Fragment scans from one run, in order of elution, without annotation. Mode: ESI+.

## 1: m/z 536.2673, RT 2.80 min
104.0497 189
120.0773 658
147.1083 172
181.0918 159
206.0939 520
248.1529 357
251.1143 999
279.1077 180
282.1368 153
446.2478 511

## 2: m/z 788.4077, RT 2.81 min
197.1220 231
242.1427 498
272.1523 999
276.1255 259
370.1972 598
419.2165 545
472.2412 288
489.2669 361
517.2617 725
788.4070 309

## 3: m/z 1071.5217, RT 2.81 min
120.0782 75
248.1534 103
251.1135 91
279.1091 136
428.2386 125
446.2477 673
447.2483 223
461.2105 121
593.3124 130
1071.5200 999

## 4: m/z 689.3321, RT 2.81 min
110.0673 602
129.0981 771
132.0978 347
203.1338 308
212.0964 999
238.1106 311
283.1284 263
351.1910 230
397.1957 450
414.2233 359

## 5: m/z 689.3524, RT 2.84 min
129.1023 999
132.1010 395
183.1475 395
209.0985 317
212.1027 702
251.1198 347
255.1174 315
329.1579 694
351.2048 317
397.2041 446

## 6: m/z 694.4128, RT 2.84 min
129.1019 292
155.0811 214
185.0938 227
185.1646 874
199.1062 340
213.1591 999
329.1546 367
387.2004 241
481.2133 350
531.7950 235

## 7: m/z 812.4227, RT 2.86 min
120.0804 175
171.1134 165
199.1085 264
233.1685 186
261.1603 258
300.1548 128
318.1673 999
319.1681 149
330.1846 335
348.1903 315

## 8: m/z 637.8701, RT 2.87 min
136.0749 197
175.1188 183
199.1445 129
199.1815 760
213.1580 125
227.1766 999
256.1472 140
284.1413 128
326.2461 219
344.1841 129

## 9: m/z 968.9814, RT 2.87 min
184.1100 183
212.1042 705
258.1075 189
283.1426 392
286.1418 552
357.1772 264
397.2077 277
414.2364 999
415.2381 423
470.2638 195

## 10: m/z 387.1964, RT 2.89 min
123.0405 211
138.0620 215
165.0525 116
179.1031 101
181.0821 132
183.0614 400
199.1253 102
225.0703 116
255.1175 999
387.1981 548

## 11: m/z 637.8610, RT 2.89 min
104.0516 167
120.0810 162
129.0995 174
149.0719 321
199.1779 170
233.1627 217
243.0751 166
260.1041 999
261.1089 177
373.1842 331

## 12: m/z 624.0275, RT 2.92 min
393.9659 37
475.9891 36
477.9839 45
540.0007 122
558.0103 38
622.0243 999

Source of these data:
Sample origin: Homo sapiens
Acquired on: maXis
Run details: material: gastrointestinal mucosal biopsy or stool; method: organic extract, maXis
Project: Human dataset
MassIVE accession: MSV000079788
